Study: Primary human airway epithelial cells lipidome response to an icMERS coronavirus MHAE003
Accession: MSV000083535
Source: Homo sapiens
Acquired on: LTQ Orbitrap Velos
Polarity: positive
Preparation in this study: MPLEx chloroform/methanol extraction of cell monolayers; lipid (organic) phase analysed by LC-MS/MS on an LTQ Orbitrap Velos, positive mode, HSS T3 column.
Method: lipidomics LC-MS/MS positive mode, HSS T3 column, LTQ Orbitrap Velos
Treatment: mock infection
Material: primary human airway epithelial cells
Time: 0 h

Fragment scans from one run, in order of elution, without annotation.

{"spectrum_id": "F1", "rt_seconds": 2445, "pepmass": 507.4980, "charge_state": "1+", "productMz": [489.5507, 499.1035, 255.2753, 227.2572, 471.6531, 490.3983, 447.4889, 256.3132, 449.8355, 433.4043], "abundance": [100, 93, 50, 39, 14, 14, 8, 4, 4, 4]}

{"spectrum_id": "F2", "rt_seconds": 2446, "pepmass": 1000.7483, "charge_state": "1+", "productMz": [255.2318, 227.2005], "abundance": [100, 98]}

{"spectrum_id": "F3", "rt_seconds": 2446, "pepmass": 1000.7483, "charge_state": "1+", "productMz": [227.2460, 983.9949, 227.9631, 387.4708, 359.4207, 271.2758, 256.2884, 983.0422, 431.4791, 729.7858], "abundance": [100, 24, 13, 12, 9, 7, 5, 5, 2, 2]}

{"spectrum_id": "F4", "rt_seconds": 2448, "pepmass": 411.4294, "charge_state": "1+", "productMz": [393.4626, 394.4737, 351.3937, 239.2447, 369.4134, 217.1378, 352.4331, 382.6912, 127.1252, 209.1682], "abundance": [100, 33, 22, 18, 13, 12, 12, 11, 6, 6]}

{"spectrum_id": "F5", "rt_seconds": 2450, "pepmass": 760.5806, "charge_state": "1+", "productMz": [184.1175, 619.7662, 742.6880, 575.6445, 522.5035, 281.1318, 505.2317, 504.4441, 503.3575, 283.1417], "abundance": [100, 13, 11, 10, 8, 7, 6, 4, 3, 3]}

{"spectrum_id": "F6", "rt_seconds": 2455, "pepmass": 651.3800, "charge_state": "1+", "productMz": [539.2551, 595.3177, 184.0732, 651.3842, 483.1931, 185.0767], "abundance": [100, 51, 24, 13, 11, 5]}

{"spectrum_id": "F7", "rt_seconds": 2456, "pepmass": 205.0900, "productMz": [149.1500, 163.1666, 161.1488, 177.0793, 175.0898, 133.8842, 133.0178, 185.9639, 158.8043, 123.1252], "abundance": [100, 40, 24, 23, 9, 8, 8, 7, 5, 4]}

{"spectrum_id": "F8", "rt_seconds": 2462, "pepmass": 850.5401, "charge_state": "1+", "productMz": [763.7902, 832.9061, 538.1447, 539.0936, 665.7668, 765.6992, 791.8480, 675.2728, 833.8134, 593.3672], "abundance": [100, 88, 73, 38, 35, 33, 30, 28, 26, 17]}

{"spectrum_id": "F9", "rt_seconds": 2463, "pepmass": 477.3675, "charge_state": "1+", "productMz": [421.4479, 458.9642, 419.4409, 417.2436, 418.3750, 442.3894, 136.9189, 443.6932, 331.7285, 109.1065], "abundance": [100, 88, 54, 53, 20, 10, 10, 10, 10, 10]}

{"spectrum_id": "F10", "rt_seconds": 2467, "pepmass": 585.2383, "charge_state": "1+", "productMz": [568.2490, 211.2465, 340.0949, 566.7713], "abundance": [100, 18, 14, 4]}

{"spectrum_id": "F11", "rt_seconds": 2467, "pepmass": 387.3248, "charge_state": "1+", "productMz": [201.1873, 201.8064, 219.2308, 173.1407, 331.3047], "abundance": [100, 14, 11, 8, 7]}

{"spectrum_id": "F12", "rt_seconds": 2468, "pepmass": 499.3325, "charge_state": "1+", "productMz": [443.2708, 499.3336, 387.2085], "abundance": [100, 18, 13]}

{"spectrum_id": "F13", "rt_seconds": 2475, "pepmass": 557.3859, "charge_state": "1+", "productMz": [539.5775, 501.4739, 538.6537, 540.5769, 371.3100, 497.4582, 515.8969, 499.5354, 512.5312, 493.9107], "abundance": [100, 44, 35, 29, 16, 11, 10, 10, 9, 8]}

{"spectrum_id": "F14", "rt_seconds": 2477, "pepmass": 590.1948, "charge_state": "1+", "productMz": [590.1947, 133.0861, 291.2299, 449.3962, 283.2265, 177.1141, 165.0914, 255.2299, 247.2065, 106.9151], "abundance": [100, 16, 6, 6, 5, 5, 5, 4, 4, 4]}

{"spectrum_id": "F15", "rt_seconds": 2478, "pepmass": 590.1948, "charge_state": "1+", "productMz": [573.5428, 572.5961, 571.6661, 529.6738, 545.5750, 308.3551, 530.5860, 532.4172, 531.5639, 527.6151], "abundance": [100, 52, 33, 16, 12, 11, 10, 10, 9, 9]}

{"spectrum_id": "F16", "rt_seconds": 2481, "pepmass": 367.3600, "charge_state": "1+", "productMz": [349.4194, 311.3748, 269.3070, 297.3151, 255.3013, 309.2625, 199.2457, 213.1378, 139.1418, 195.2520], "abundance": [100, 11, 10, 8, 8, 8, 6, 5, 4, 3]}

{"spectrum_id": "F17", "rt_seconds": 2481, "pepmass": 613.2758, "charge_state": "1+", "productMz": [358.0684, 357.0675, 356.0708, 146.9818, 488.4418, 355.0698, 221.0833, 286.0096, 489.4473, 287.0064], "abundance": [100, 100, 80, 48, 44, 39, 33, 32, 31, 29]}

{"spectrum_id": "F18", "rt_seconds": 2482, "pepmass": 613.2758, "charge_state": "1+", "productMz": [357.1579, 358.1390, 595.6317, 488.5627, 355.2292, 356.1507, 489.5985, 596.5436, 594.6236, 553.5401], "abundance": [100, 95, 77, 72, 50, 50, 28, 27, 25, 18]}

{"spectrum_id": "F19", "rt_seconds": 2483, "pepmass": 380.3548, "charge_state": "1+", "productMz": [270.3154, 111.0441, 380.3533], "abundance": [100, 87, 27]}

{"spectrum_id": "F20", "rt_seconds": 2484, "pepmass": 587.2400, "productMz": [570.2068, 569.0377, 342.1725, 340.2647, 527.7287, 529.5958], "abundance": [100, 9, 5, 4, 3, 2]}

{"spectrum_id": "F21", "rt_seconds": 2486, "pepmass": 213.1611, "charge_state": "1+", "productMz": [138.1726, 98.1315, 155.1989, 156.0974, 171.1618, 138.9298, 140.1738, 141.1483, 197.0439], "abundance": [100, 28, 20, 8, 7, 6, 5, 3, 2]}

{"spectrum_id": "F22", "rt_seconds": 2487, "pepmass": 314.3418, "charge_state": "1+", "productMz": [297.3037, 253.1553, 269.3343, 268.1829, 141.0593, 298.7610, 70.9927, 202.2479, 286.3270, 272.3206], "abundance": [100, 22, 18, 10, 10, 9, 8, 8, 6, 5]}

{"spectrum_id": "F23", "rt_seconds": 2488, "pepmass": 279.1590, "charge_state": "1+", "productMz": [205.1314, 149.0664, 207.2493], "abundance": [100, 15, 3]}

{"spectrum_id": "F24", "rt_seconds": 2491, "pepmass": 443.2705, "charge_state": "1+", "productMz": [387.3635, 388.3091, 331.3192], "abundance": [100, 3, 3]}

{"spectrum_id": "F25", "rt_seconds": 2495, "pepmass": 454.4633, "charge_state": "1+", "productMz": [437.4849, 183.2367, 143.1768, 239.2961, 422.4928, 391.4360, 399.3184, 395.7225, 438.4595, 380.4125], "abundance": [100, 9, 9, 8, 7, 5, 5, 5, 4, 2]}

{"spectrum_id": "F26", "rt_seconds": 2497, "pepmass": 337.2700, "productMz": [95.1118, 320.2908, 137.0880, 133.1186, 246.2286, 207.1321, 147.0636, 302.3167, 99.1272, 169.1349], "abundance": [100, 75, 41, 39, 39, 39, 35, 33, 24, 24]}

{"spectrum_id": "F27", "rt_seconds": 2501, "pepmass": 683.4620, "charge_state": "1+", "productMz": [624.6115, 665.8877, 666.6301, 625.7104, 552.7409, 664.8374, 623.5579, 639.5817, 429.3026, 542.7319], "abundance": [100, 39, 23, 16, 12, 11, 8, 6, 5, 5]}

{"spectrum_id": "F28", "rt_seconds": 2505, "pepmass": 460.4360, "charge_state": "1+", "productMz": [131.0828, 113.0668, 442.4540, 404.3795, 443.4744, 415.3653, 400.4391, 169.2120, 403.4050, 99.0858], "abundance": [100, 28, 23, 15, 15, 11, 5, 4, 4, 4]}

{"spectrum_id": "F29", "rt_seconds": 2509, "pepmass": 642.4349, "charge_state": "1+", "productMz": [519.5016, 625.5771, 501.4436, 413.4238, 624.7198, 607.4908, 597.6342, 518.3966, 520.5078], "abundance": [100, 76, 36, 16, 8, 6, 5, 4, 2]}

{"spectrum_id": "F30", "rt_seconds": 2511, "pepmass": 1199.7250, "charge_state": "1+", "productMz": [1182.0835, 909.0336, 865.8047, 630.4941, 1130.5778, 1114.9910, 839.6835, 871.5396, 1142.1392, 942.0548], "abundance": [100, 56, 55, 38, 30, 29, 27, 22, 21, 18]}

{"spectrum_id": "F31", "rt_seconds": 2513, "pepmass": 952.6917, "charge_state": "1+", "productMz": [227.2491, 935.9100, 227.9222, 935.0941, 515.5834, 487.4950, 559.6276, 531.5072, 709.6650], "abundance": [100, 32, 10, 6, 5, 4, 3, 3, 2]}

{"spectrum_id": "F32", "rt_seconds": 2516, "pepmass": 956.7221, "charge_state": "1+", "productMz": [255.2872, 227.2526, 939.8822, 387.4183, 938.7778, 359.3099, 299.3164, 271.3347], "abundance": [100, 69, 11, 5, 5, 4, 4, 3]}

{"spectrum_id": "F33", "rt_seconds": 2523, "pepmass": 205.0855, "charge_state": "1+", "productMz": [149.0675, 135.1162, 149.9176, 130.1711, 164.1770, 133.1591, 137.1658, 199.7671, 114.9919], "abundance": [100, 45, 12, 8, 7, 6, 5, 4, 3]}

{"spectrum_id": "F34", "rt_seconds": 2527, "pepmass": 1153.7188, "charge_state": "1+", "productMz": [1117.7313, 1110.9500, 1135.8790, 943.5353, 1007.7054, 797.4788, 682.8289, 1093.6134, 1116.5059, 962.3959], "abundance": [100, 89, 80, 78, 77, 75, 70, 66, 61, 58]}

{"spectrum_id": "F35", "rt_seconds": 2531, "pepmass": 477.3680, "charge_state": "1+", "productMz": [460.4058, 421.4721, 458.5099, 417.3274, 418.7009, 441.5074, 432.4661, 433.6634, 420.4909, 403.4603], "abundance": [100, 43, 37, 22, 21, 20, 19, 17, 11, 11]}

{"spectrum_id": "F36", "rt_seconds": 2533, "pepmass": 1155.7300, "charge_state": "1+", "productMz": [489.4844, 1035.9427, 934.5734, 886.9752, 871.7413, 274.3211, 351.4006, 890.0079, 814.4844, 638.2867], "abundance": [100, 80, 74, 73, 66, 61, 48, 47, 43, 43]}

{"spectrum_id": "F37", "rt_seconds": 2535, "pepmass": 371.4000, "productMz": [195.0358, 116.9680, 268.9492, 285.0092, 310.9964, 301.3294, 343.3770, 329.0081, 192.8975, 203.1421], "abundance": [100, 30, 8, 6, 5, 5, 3, 3, 3, 3]}

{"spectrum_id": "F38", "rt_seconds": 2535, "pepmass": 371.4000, "productMz": [355.1928, 329.1347, 353.3240, 259.3241, 195.1295, 330.1713, 203.1165, 356.4276, 147.1289, 311.2402], "abundance": [100, 23, 19, 10, 10, 4, 4, 3, 2, 2]}

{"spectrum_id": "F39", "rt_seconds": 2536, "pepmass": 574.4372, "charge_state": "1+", "productMz": [337.4191, 487.5457, 556.7210, 461.6658, 517.5854, 555.7399, 529.5659, 539.2034, 499.7763, 557.5925], "abundance": [100, 90, 36, 21, 16, 16, 16, 13, 13, 11]}

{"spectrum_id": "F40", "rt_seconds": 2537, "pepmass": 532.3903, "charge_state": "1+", "productMz": [431.2709, 375.2082, 487.3330], "abundance": [100, 64, 50]}

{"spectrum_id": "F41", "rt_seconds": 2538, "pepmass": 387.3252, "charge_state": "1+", "productMz": [201.1968, 219.2176, 173.1417, 369.4351, 217.2202, 331.3909], "abundance": [100, 9, 7, 5, 4, 3]}

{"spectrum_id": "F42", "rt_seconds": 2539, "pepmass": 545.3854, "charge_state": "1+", "productMz": [487.5090, 529.5602, 528.6093, 527.6943, 501.5950, 486.5918, 488.4797, 510.9148, 483.4514, 308.3413], "abundance": [100, 84, 50, 28, 26, 9, 7, 7, 6, 6]}

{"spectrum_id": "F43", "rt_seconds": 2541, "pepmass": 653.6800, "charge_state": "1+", "productMz": [227.2774, 653.6813, 635.6772, 621.8752, 636.5983, 597.6122, 228.2716, 577.7042, 340.6751, 644.7778], "abundance": [100, 61, 46, 36, 33, 20, 10, 10, 9, 9]}

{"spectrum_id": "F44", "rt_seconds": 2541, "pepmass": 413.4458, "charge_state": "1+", "productMz": [103.0750, 344.9764, 302.1437, 167.0829, 232.0905, 201.1700, 115.9952, 167.1790, 353.9420, 141.8332], "abundance": [100, 93, 55, 33, 29, 28, 25, 25, 25, 22]}

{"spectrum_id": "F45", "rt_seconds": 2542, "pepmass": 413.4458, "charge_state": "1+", "productMz": [396.4611, 397.3719, 369.3764, 351.4190, 355.3691, 368.4447, 358.3690, 337.3846, 339.6634, 246.2912], "abundance": [100, 92, 28, 11, 10, 9, 7, 7, 7, 6]}

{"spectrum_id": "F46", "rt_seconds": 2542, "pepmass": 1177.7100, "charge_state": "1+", "productMz": [886.6129, 885.6105, 884.6070, 1133.7166, 1177.7061, 724.5579, 723.5530], "abundance": [100, 42, 16, 8, 7, 3, 2]}

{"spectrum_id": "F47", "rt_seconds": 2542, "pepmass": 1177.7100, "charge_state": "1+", "productMz": [886.8538, 885.8855, 884.8888, 1160.0038, 887.8141, 1134.0081], "abundance": [100, 40, 14, 6, 2, 2]}

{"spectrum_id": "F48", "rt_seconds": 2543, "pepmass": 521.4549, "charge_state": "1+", "productMz": [503.6969, 211.2639, 502.7673, 491.6818, 135.0830, 485.7036, 109.1390, 463.6525, 505.3841, 149.1882], "abundance": [100, 20, 15, 12, 5, 4, 4, 3, 3, 3]}

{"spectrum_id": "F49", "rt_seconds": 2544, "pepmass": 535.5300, "productMz": [519.1809, 479.4490, 503.2642, 490.5605, 517.5344, 281.1837, 299.3212, 475.6838, 489.4861, 313.3836], "abundance": [100, 45, 33, 26, 25, 25, 7, 7, 7, 5]}

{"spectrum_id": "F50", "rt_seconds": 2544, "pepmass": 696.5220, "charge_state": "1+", "productMz": [364.4089, 678.7961, 184.1658, 333.3477, 679.6836, 637.7309, 555.6279, 658.9684, 659.9675, 678.0552], "abundance": [100, 47, 31, 28, 27, 15, 14, 13, 12, 10]}

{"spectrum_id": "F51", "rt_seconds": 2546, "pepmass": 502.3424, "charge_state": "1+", "productMz": [390.2191, 446.2818, 264.2686, 334.1566, 502.3446], "abundance": [100, 42, 25, 9, 6]}

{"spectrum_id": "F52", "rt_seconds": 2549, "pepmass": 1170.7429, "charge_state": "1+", "productMz": [1127.9716, 792.5671, 609.7751, 880.0507, 934.7852, 813.1661, 954.4968, 1050.2924, 853.0197, 1084.9915], "abundance": [100, 81, 78, 71, 70, 69, 65, 59, 55, 53]}

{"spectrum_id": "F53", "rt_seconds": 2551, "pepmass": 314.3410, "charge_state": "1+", "productMz": [297.9938, 284.1207, 210.2685, 114.8456, 241.9322, 132.8434, 281.7690, 144.1437, 148.0126, 230.7695], "abundance": [100, 77, 71, 67, 57, 51, 51, 42, 39, 37]}

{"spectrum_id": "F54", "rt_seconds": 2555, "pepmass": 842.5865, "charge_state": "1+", "productMz": [824.8263, 808.7842, 481.3748, 482.3734, 657.7780, 728.6992, 786.7144, 806.8391, 825.7800, 184.1158], "abundance": [100, 47, 44, 39, 39, 18, 15, 13, 10, 8]}

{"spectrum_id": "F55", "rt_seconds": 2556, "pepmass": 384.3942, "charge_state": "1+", "productMz": [323.3878, 337.4185, 175.1821, 338.3205, 336.6687, 324.7155, 111.0968, 303.3259, 327.6708, 320.7997], "abundance": [100, 19, 12, 10, 5, 5, 5, 4, 2, 2]}

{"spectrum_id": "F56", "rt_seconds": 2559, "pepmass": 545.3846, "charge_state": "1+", "productMz": [527.7158, 489.5941, 528.6793, 526.8847, 499.8867, 482.8156, 509.6604, 510.4196, 469.4714, 487.7447], "abundance": [100, 39, 26, 15, 11, 11, 10, 9, 8, 8]}

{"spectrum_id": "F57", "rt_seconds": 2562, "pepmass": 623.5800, "productMz": [286.3352, 547.7276, 567.4883, 605.7854, 565.7315, 606.6780, 578.7621], "abundance": [100, 40, 11, 7, 3, 3, 3]}

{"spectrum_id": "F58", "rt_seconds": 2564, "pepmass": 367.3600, "productMz": [255.2953, 205.2597, 139.1291, 171.1949, 307.3623, 267.2618, 123.1367, 308.1255, 298.8219, 177.1099], "abundance": [100, 68, 60, 59, 51, 46, 38, 37, 30, 28]}

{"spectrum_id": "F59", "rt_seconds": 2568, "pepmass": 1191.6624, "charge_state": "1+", "productMz": [261.0278, 279.0386, 170.9964, 380.2469, 900.5805, 201.0066, 542.2990, 158.9964, 219.0172, 185.0118], "abundance": [100, 34, 14, 13, 9, 8, 7, 6, 5, 4]}

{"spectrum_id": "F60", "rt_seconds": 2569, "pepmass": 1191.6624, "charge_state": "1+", "productMz": [900.8710, 542.4490, 1173.9833, 780.8298, 882.7831, 662.5304, 762.8328, 902.0206], "abundance": [100, 25, 17, 7, 5, 3, 3, 2]}

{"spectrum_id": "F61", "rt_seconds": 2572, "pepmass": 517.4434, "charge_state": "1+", "productMz": [405.4621, 502.5755, 445.5147, 406.4301, 499.5803, 251.3099], "abundance": [100, 13, 4, 4, 2, 2]}

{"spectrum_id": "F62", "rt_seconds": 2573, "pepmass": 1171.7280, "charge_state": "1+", "productMz": [1156.9252, 811.6052, 1155.0485, 865.7773, 988.9955, 1100.8140, 718.8518, 1113.4648, 1068.3793, 910.7388], "abundance": [100, 66, 64, 61, 57, 56, 54, 53, 39, 38]}

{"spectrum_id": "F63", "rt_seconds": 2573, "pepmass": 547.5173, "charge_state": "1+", "productMz": [210.1850, 211.1883, 227.2115, 228.2149, 547.5201, 531.4961, 514.4694, 513.4657, 95.0856, 530.4934], "abundance": [100, 46, 21, 9, 8, 8, 7, 5, 4, 3]}

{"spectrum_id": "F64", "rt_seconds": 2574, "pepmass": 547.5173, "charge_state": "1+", "productMz": [531.6664, 210.2290, 530.6502, 227.2400, 228.2396, 512.6688, 513.7184, 503.5692, 530.0066, 209.2624], "abundance": [100, 92, 52, 29, 15, 6, 5, 5, 4, 3]}

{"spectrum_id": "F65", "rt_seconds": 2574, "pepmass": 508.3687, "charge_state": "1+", "productMz": [314.3415, 490.4687, 109.1011, 123.1166, 490.9457, 151.1476, 95.0856, 111.1166], "abundance": [100, 11, 6, 3, 2, 2, 2, 2]}

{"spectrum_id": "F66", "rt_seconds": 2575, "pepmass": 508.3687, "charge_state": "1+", "productMz": [490.6527, 491.5317, 472.6712, 489.7383, 493.6553, 315.7861, 448.5190, 462.6889, 444.6619, 434.5093], "abundance": [100, 12, 9, 7, 4, 4, 4, 4, 3, 2]}

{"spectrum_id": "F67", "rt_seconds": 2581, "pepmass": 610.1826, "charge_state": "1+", "productMz": [285.0095, 355.0698, 371.0468, 221.0840, 299.0616, 149.0448, 239.0946, 281.0510, 400.9846, 418.9954], "abundance": [100, 76, 68, 45, 43, 41, 31, 24, 21, 18]}

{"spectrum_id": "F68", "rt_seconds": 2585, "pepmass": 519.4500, "productMz": [406.4964, 407.4951, 501.7556, 251.2935, 502.7200], "abundance": [100, 82, 3, 2, 2]}

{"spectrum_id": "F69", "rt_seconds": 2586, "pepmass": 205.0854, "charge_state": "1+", "productMz": [187.2284, 145.1295, 170.1422, 135.1412, 181.1846, 164.0294, 145.8201, 177.2050, 121.8389, 161.1644], "abundance": [100, 37, 33, 24, 23, 20, 19, 18, 15, 11]}

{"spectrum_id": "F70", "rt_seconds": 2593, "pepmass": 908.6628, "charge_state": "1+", "productMz": [255.3076, 227.2395, 891.8530, 255.9464, 227.8680, 890.8442, 515.5421, 487.5580, 559.5856, 531.5836], "abundance": [100, 75, 30, 8, 6, 5, 4, 3, 2, 2]}

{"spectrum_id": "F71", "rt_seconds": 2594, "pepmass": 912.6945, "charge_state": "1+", "productMz": [255.2791, 895.8990, 255.8856, 387.4032, 299.3163, 827.7521, 895.0647, 792.8613, 271.2944], "abundance": [100, 12, 12, 5, 5, 4, 4, 3, 3]}

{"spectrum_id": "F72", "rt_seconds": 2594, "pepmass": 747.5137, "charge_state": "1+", "productMz": [184.0731, 185.0768, 463.2196, 564.4651, 124.9995], "abundance": [100, 10, 3, 3, 2]}

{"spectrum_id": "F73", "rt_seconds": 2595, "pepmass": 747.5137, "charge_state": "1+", "productMz": [184.1559, 729.8619, 606.7969, 339.4075, 311.3611, 688.7209, 711.8248, 730.8140, 689.5597, 736.0548], "abundance": [100, 96, 68, 66, 55, 38, 36, 31, 29, 28]}

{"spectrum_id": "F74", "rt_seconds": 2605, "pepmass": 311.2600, "productMz": [135.1307, 165.1898, 139.1670, 107.1473, 177.1918, 279.3423, 269.2475, 138.1597], "abundance": [100, 36, 25, 22, 19, 17, 13, 9]}

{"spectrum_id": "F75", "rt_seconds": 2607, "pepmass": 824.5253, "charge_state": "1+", "productMz": [806.8529, 184.0696, 765.7382, 807.8533, 788.7108, 737.7505, 781.7887, 542.4918, 722.7275, 558.5087], "abundance": [100, 87, 70, 19, 12, 9, 9, 9, 8, 8]}

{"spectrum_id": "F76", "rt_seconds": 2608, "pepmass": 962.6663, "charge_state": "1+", "productMz": [693.4388, 731.5862, 749.4580, 527.4534, 637.3745, 877.8077, 675.5493, 944.8619, 581.5086, 843.8867], "abundance": [100, 95, 83, 53, 51, 41, 38, 21, 14, 13]}

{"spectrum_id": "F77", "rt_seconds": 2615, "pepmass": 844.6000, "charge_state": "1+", "productMz": [184.0731, 283.0186, 227.2003, 199.1687, 284.0219, 562.4907, 264.2663, 659.5980, 481.2309, 185.0760], "abundance": [100, 91, 26, 16, 15, 15, 9, 7, 6, 6]}

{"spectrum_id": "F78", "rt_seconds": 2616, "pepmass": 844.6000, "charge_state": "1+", "productMz": [659.8174, 826.7950, 810.9127, 283.2322, 730.7239, 584.6490, 808.8970, 562.4204, 184.1099, 800.8882], "abundance": [100, 53, 23, 10, 8, 7, 6, 5, 4, 4]}

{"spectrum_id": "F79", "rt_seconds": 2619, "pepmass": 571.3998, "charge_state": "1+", "productMz": [553.7509, 527.5902, 552.6738, 554.6793, 515.5192, 371.4442, 513.3536, 563.1147, 511.5601, 514.3979], "abundance": [100, 28, 28, 27, 24, 22, 19, 19, 14, 10]}

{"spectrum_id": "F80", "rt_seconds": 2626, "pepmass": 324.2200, "productMz": [279.3194, 282.3244, 268.2787, 280.3368, 111.0514, 152.1435, 139.1831, 142.1278, 283.7649, 222.2003], "abundance": [100, 9, 8, 7, 5, 4, 4, 4, 4, 4]}

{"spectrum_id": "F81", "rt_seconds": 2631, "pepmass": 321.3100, "productMz": [303.3785, 303.9830, 123.1311, 149.1638, 137.1662, 95.1332, 111.1404, 109.0947, 207.2476, 177.1926], "abundance": [100, 6, 3, 3, 3, 3, 3, 3, 3, 3]}

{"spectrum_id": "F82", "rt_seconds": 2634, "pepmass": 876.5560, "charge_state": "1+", "productMz": [791.7532, 691.9817, 859.0472, 792.6604, 789.7178, 867.9556, 690.9722, 858.4099, 496.4213, 842.8408], "abundance": [100, 17, 13, 4, 4, 3, 3, 3, 2, 2]}

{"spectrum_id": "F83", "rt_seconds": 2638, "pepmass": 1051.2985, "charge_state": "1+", "productMz": [1033.8309, 960.4584, 939.9843, 1035.1161, 977.5076, 975.6982, 993.8269, 921.8378, 909.8179, 721.6234], "abundance": [100, 59, 52, 41, 40, 39, 39, 38, 30, 28]}

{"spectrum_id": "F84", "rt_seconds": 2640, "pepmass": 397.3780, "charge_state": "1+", "productMz": [379.4680, 311.2278, 369.4077, 340.3583, 298.7103, 96.9003, 109.0546, 305.1365, 312.1261, 165.1231], "abundance": [100, 10, 8, 6, 6, 3, 3, 3, 3, 3]}

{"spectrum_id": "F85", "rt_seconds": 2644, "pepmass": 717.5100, "productMz": [699.7639, 671.9580, 184.1400, 700.6599, 547.6443, 698.9568, 576.7095, 659.8079, 672.5980, 544.8601], "abundance": [100, 42, 41, 22, 16, 13, 13, 12, 11, 10]}

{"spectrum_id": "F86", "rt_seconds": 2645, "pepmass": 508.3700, "productMz": [315.1194, 491.5715, 462.6570, 489.6817, 476.6886, 473.4133, 445.5212, 471.8828, 450.6833, 449.6583], "abundance": [100, 49, 19, 19, 6, 6, 5, 5, 5, 5]}

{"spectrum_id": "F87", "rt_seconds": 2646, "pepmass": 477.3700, "productMz": [460.5119, 417.4763, 441.6617, 420.7098, 220.2451, 403.6791, 393.4175, 295.3594, 434.9633, 405.4990], "abundance": [100, 43, 27, 20, 19, 16, 13, 12, 11, 10]}

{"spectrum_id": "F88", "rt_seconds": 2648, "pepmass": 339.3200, "productMz": [265.2898, 227.1786, 255.3068, 199.2226, 149.1344, 283.3194, 177.1329, 304.3745, 279.2942, 185.1302], "abundance": [100, 42, 30, 29, 24, 16, 16, 15, 13, 12]}

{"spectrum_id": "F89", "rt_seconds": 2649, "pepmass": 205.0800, "productMz": [148.1120, 121.1009, 149.1319, 163.0132, 188.1445, 187.1112, 107.0859, 106.8488, 163.1463, 121.9448], "abundance": [100, 74, 65, 62, 42, 41, 38, 32, 29, 27]}

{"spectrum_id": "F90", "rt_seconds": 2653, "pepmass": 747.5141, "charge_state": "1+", "productMz": [184.0732, 185.0772, 463.2185, 106.9141, 437.2874, 212.1967], "abundance": [100, 13, 3, 2, 2, 2]}

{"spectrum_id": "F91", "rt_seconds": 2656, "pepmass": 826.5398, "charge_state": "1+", "productMz": [184.0575, 808.7737, 641.8033, 809.7067, 767.6233, 793.1582, 768.6868, 739.7408, 766.6803, 714.8251], "abundance": [100, 86, 14, 9, 7, 7, 5, 5, 4, 4]}

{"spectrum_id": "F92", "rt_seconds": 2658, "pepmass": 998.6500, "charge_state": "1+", "productMz": [980.8900, 494.7515, 878.7748, 913.7178, 940.6685, 981.6567, 476.6728, 492.9534, 255.2727, 818.8937], "abundance": [100, 18, 17, 16, 15, 12, 11, 10, 10, 10]}

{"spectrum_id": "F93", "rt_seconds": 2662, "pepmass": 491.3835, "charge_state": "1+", "productMz": [431.6924, 445.7673, 455.6563, 474.4467, 472.7160, 461.6812, 449.7367, 419.0555, 459.7069, 379.4587], "abundance": [100, 97, 93, 87, 55, 53, 43, 32, 26, 23]}

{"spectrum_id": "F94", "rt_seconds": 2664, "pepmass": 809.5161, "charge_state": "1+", "productMz": [750.7517, 791.9009, 800.9130, 184.1906, 724.8169, 624.7958, 453.4170, 765.8333, 749.8907, 711.7869], "abundance": [100, 89, 57, 44, 39, 35, 24, 21, 19, 17]}

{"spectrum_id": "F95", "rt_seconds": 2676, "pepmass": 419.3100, "productMz": [275.2115, 127.1074, 149.0690, 293.2801, 276.1055, 127.8284, 291.7451, 274.0869, 123.1443, 400.8547], "abundance": [100, 43, 41, 34, 5, 5, 4, 4, 4, 3]}

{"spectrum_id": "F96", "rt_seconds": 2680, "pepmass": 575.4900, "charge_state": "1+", "productMz": [557.7474, 517.7310, 285.3550, 519.6035, 556.8465, 558.6915, 463.5615, 235.2654, 316.3843, 501.7507], "abundance": [100, 44, 35, 27, 20, 19, 15, 10, 10, 9]}

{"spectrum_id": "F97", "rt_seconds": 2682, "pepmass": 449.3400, "productMz": [431.5268, 393.3980, 432.5308, 389.6696, 151.1035, 109.1381, 337.4140, 404.4398, 97.1204, 433.2196], "abundance": [100, 16, 7, 5, 5, 4, 3, 3, 2, 2]}

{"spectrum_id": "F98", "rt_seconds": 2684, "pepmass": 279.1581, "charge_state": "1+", "productMz": [205.2143, 149.1095], "abundance": [100, 13]}

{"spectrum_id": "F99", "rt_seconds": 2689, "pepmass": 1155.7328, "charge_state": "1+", "productMz": [589.3835, 1012.5818, 1143.6647, 1057.7731, 1137.2894, 1089.9122, 955.6385, 918.8180, 1095.5266, 843.5718], "abundance": [100, 78, 76, 66, 64, 53, 52, 51, 48, 47]}

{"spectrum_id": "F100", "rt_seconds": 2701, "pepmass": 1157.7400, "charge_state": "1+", "productMz": [256.3057, 1140.8933, 894.0640, 1123.3760, 1122.2098, 559.8743, 812.8999, 903.7811, 886.6849, 299.7185], "abundance": [100, 78, 17, 14, 13, 12, 12, 11, 11, 11]}

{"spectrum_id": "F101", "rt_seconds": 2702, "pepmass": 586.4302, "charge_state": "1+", "productMz": [569.6281, 568.7027, 567.7598, 530.5119, 320.2927, 528.4615, 541.6922, 554.7513, 523.6663, 550.8777], "abundance": [100, 87, 19, 19, 18, 17, 15, 14, 14, 13]}

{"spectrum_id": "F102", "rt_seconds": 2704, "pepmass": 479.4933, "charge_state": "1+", "productMz": [140.1846, 434.4496, 462.5174, 423.4712, 433.4658, 460.6764, 419.6590, 421.4146, 422.7753], "abundance": [100, 26, 8, 8, 5, 4, 4, 2, 2]}

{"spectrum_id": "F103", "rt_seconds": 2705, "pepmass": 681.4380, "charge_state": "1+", "productMz": [184.0732, 134.9817, 569.4535, 547.4702, 185.0766, 227.1988], "abundance": [100, 14, 13, 12, 8, 5]}

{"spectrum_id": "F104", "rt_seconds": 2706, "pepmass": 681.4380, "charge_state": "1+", "productMz": [569.6647, 184.1792, 663.8335, 662.7626, 185.1248, 664.8273, 645.7203, 624.5950, 625.6456, 570.7535], "abundance": [100, 25, 15, 7, 5, 4, 4, 4, 4, 3]}

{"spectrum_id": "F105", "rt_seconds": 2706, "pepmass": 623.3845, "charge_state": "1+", "productMz": [511.2607, 455.1980, 567.3229, 399.1354], "abundance": [100, 59, 24, 9]}

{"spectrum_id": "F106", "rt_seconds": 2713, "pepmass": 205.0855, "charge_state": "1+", "productMz": [187.1741, 149.1245, 135.1062, 177.1840, 163.1933, 203.1689, 163.9808, 134.0791, 177.8796, 195.1499], "abundance": [100, 82, 64, 59, 36, 17, 16, 9, 7, 7]}

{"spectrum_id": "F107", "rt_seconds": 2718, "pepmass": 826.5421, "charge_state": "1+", "productMz": [808.8850, 641.8453, 184.0848, 792.7717, 739.9637, 766.8832, 184.8990, 728.9073, 809.7150, 768.0264], "abundance": [100, 41, 28, 23, 19, 13, 11, 10, 10, 10]}

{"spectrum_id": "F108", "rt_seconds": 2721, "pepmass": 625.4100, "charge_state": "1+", "productMz": [607.6033, 533.5288, 517.5333, 515.5376, 569.5060, 251.2118, 411.4569, 341.2401, 503.5439, 568.6038], "abundance": [100, 49, 40, 29, 17, 11, 9, 9, 8, 5]}

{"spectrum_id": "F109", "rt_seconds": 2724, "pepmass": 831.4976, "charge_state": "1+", "productMz": [283.1581, 571.6937, 549.7013, 589.7297, 813.8005, 265.1304, 646.8685], "abundance": [100, 40, 33, 5, 4, 3, 2]}

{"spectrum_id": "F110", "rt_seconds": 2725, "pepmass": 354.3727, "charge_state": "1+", "productMz": [103.1337, 175.1816, 267.1503, 311.3795], "abundance": [100, 64, 3, 2]}

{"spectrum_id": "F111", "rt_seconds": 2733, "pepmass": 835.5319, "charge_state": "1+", "productMz": [817.8103, 575.7477, 748.7460, 776.8669, 481.4488, 777.7723, 355.2016, 356.2957, 357.1879, 473.4181], "abundance": [100, 55, 40, 36, 24, 22, 18, 17, 17, 16]}

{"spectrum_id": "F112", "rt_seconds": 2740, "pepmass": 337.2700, "productMz": [163.1569, 161.1917, 147.0861, 137.1011, 121.1294, 165.2153, 135.1658, 111.0792, 137.8624, 169.1594], "abundance": [100, 91, 91, 88, 86, 83, 81, 64, 22, 21]}

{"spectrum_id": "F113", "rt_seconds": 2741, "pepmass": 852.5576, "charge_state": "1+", "productMz": [593.0455, 591.7855, 834.7762, 644.9827, 551.8147, 835.8298, 570.4684, 727.4608, 762.0426, 819.3334], "abundance": [100, 67, 48, 41, 35, 35, 32, 32, 31, 29]}

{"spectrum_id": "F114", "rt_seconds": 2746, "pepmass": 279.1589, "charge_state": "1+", "productMz": [205.1312, 149.0898, 205.8373], "abundance": [100, 14, 11]}

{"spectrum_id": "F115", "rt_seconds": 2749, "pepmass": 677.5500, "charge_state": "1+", "productMz": [184.0732, 185.0769, 186.0775, 124.9997], "abundance": [100, 27, 13, 3]}

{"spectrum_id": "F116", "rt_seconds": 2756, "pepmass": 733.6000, "productMz": [184.1062, 592.7269, 675.5588, 715.9741, 548.6846, 549.6700, 185.2081, 657.5332, 697.8656, 688.0708], "abundance": [100, 54, 41, 20, 20, 14, 10, 10, 9, 9]}

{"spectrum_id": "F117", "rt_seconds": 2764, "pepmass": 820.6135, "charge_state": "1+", "productMz": [255.2917, 227.2587, 803.8325, 255.9610, 227.9142, 802.9387, 481.4218, 482.4214, 515.4615, 487.4653], "abundance": [100, 71, 50, 12, 8, 7, 6, 6, 3, 3]}

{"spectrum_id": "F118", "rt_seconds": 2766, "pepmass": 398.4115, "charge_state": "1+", "productMz": [381.4493, 299.3672, 370.6516, 310.2724, 340.4192, 323.3176, 320.3472, 327.2279, 218.0784, 204.2072], "abundance": [100, 32, 9, 4, 4, 3, 3, 3, 3, 2]}
